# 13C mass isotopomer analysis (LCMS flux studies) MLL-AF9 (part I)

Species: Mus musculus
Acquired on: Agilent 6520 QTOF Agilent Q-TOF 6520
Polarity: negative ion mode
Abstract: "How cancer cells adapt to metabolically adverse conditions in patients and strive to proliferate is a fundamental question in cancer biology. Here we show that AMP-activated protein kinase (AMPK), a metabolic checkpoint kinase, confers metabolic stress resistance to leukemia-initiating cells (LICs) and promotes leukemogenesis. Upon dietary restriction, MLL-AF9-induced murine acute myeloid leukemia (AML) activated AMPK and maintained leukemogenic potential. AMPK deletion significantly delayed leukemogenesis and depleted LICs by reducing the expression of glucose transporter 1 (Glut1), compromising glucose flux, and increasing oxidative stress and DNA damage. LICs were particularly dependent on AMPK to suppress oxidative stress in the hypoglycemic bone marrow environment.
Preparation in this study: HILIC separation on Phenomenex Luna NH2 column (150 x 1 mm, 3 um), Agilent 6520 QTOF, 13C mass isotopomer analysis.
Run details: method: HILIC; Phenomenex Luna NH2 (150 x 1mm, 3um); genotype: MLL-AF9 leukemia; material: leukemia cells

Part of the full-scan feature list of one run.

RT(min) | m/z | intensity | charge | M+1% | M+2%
2.34 | 614.285 | 2.2e3 | - | - | -
2.34 | 644.960 | 2.1e3 | - | - | -
2.34 | 994.940 | 1.7e3 | - | - | -
2.34 | 609.394 | 1.6e3 | - | - | -
2.34 | 135.046 | 1.6e3 | - | - | -
2.34 | 607.377 | 1.4e3 | - | - | -
2.36 | 590.258 | 5.5e3 | 1 | 29 | 40
2.36 | 1039.679 | 5.3e3 | 1 | 59 | 55
2.36 | 1081.692 | 4.4e3 | 1 | 52 | -
2.36 | 452.280 | 4.1e3 | - | - | -
2.36 | 680.447 | 3.0e3 | - | - | -
2.36 | 227.200 | 1.8e3 | - | - | -
2.36 | 1065.701 | 1.7e3 | - | - | -
2.36 | 594.963 | 1.6e3 | - | - | -
2.36 | 544.965 | 1.5e3 | - | - | -
2.36 | 1063.709 | 1.4e3 | - | - | -
2.36 | 1111.620 | 1.2e3 | - | - | -
2.37 | 356.101 | 3.4e3 | - | - | -
2.37 | 336.266 | 3.2e3 | - | - | -
2.37 | 241.082 | 3.1e3 | - | - | -
2.37 | 576.283 | 2.7e3 | - | - | -
2.37 | 606.234 | 2.0e3 | - | - | -
2.37 | 638.214 | 1.8e3 | - | - | -
2.37 | 164.034 | 1.6e3 | - | - | -
2.39 | 616.287 | 5.4e3 | 1 | 33 | 80
2.39 | 656.405 | 4.4e3 | 1 | 39 | 48
2.39 | 634.266 | 1.9e3 | - | - | -
2.39 | 732.499 | 1.6e3 | - | - | -
2.39 | 424.789 | 1.5e3 | - | - | -
2.39 | 620.291 | 1.4e3 | - | - | -
2.41 | 494.357 | 4.5e3 | - | - | -
2.41 | 569.395 | 3.9e3 | - | - | -
2.41 | 586.368 | 3.8e3 | 1 | 40 | 69
2.41 | 780.542 | 2.7e3 | - | - | -
2.41 | 632.262 | 2.2e3 | - | - | -
2.41 | 251.029 | 1.9e3 | - | - | -
2.41 | 338.266 | 1.9e3 | - | - | -
2.41 | 374.138 | 1.8e3 | - | - | -
2.41 | 380.974 | 1.7e3 | - | - | -
2.41 | 280.980 | 1.5e3 | - | - | -
2.42 | 806.566 | 4.6e3 | 1 | 54 | -
2.42 | 758.496 | 3.5e3 | 1 | 51 | -
2.42 | 768.536 | 3.4e3 | - | - | -
2.42 | 756.500 | 3.1e3 | 1 | 49 | -
2.42 | 708.448 | 2.1e3 | 1 | 49 | -
2.42 | 153.991 | 1.9e3 | - | - | -
2.42 | 824.552 | 1.5e3 | - | - | -
2.44 | 808.534 | 5.8e3 | 1 | 48 | -
2.44 | 590.360 | 3.2e3 | 1 | 34 | 38
2.44 | 390.166 | 2.9e3 | - | - | -
2.44 | 832.557 | 2.7e3 | 1 | 58 | -
2.44 | 497.252 | 2.2e3 | - | - | -
2.44 | 619.431 | 2.1e3 | 1 | 58 | -
2.44 | 368.243 | 1.5e3 | - | - | -
2.44 | 781.533 | 1.4e3 | - | - | -
2.46 | 790.593 | 5.8e3 | 1 | 54 | -
2.46 | 784.518 | 4.7e3 | - | - | -
2.46 | 734.460 | 3.4e3 | 1 | 44 | 39
2.46 | 848.648 | 3.4e3 | 1 | 58 | -
2.46 | 766.530 | 2.8e3 | 1 | 56 | -
2.46 | 480.971 | 1.3e3 | - | - | -
2.47 | 489.278 | 3.3e3 | 1 | 33 | -
2.47 | 729.559 | 2.0e3 | - | - | -
2.47 | 305.079 | 1.8e3 | - | - | -
2.47 | 800.505 | 1.7e3 | - | - | -
2.47 | 778.568 | 1.5e3 | - | - | -
2.47 | 330.977 | 1.5e3 | - | - | -
2.47 | 258.062 | 1.3e3 | - | - | -
2.49 | 792.578 | 3.6e3 | - | - | -
2.49 | 674.497 | 3.2e3 | - | - | -
2.49 | 821.615 | 3.1e3 | - | - | -
2.49 | 675.499 | 2.5e3 | 1 | 36 | -
2.49 | 769.548 | 1.8e3 | - | - | -
2.49 | 722.463 | 1.6e3 | - | - | -
2.49 | 433.141 | 1.6e3 | - | - | -
2.49 | 829.285 | 1.5e3 | - | - | -
2.49 | 251.032 | 1.4e3 | - | - | -
2.49 | 263.044 | 1.4e3 | - | - | -
2.51 | 473.281 | 5.2e3 | 1 | 30 | -
2.51 | 776.556 | 3.4e3 | 1 | 49 | -
2.51 | 720.481 | 1.6e3 | - | - | -
2.51 | 411.105 | 1.6e3 | - | - | -
2.51 | 230.985 | 1.6e3 | - | - | -
2.51 | 670.423 | 1.4e3 | - | - | -
2.51 | 642.594 | 1.3e3 | - | - | -
2.52 | 673.480 | 5.8e3 | - | - | -
2.52 | 335.225 | 3.3e3 | - | - | -
2.52 | 349.239 | 2.2e3 | - | - | -
2.52 | 816.598 | 2.0e3 | 1 | 53 | -
2.52 | 760.485 | 1.9e3 | 1 | 48 | -
2.52 | 881.504 | 1.7e3 | - | - | -
2.52 | 679.537 | 1.4e3 | - | - | -
2.54 | 321.210 | 5.9e3 | 1 | 22 | -
2.54 | 351.221 | 2.5e3 | - | - | -
2.54 | 263.048 | 1.5e3 | - | - | -
2.54 | 552.273 | 1.5e3 | - | - | -
2.54 | 649.468 | 1.5e3 | - | - | -
2.54 | 572.379 | 1.3e3 | - | - | -
2.54 | 746.497 | 1.3e3 | - | - | -
2.56 | 321.208 | 5.0e3 | 1 | 25 | -
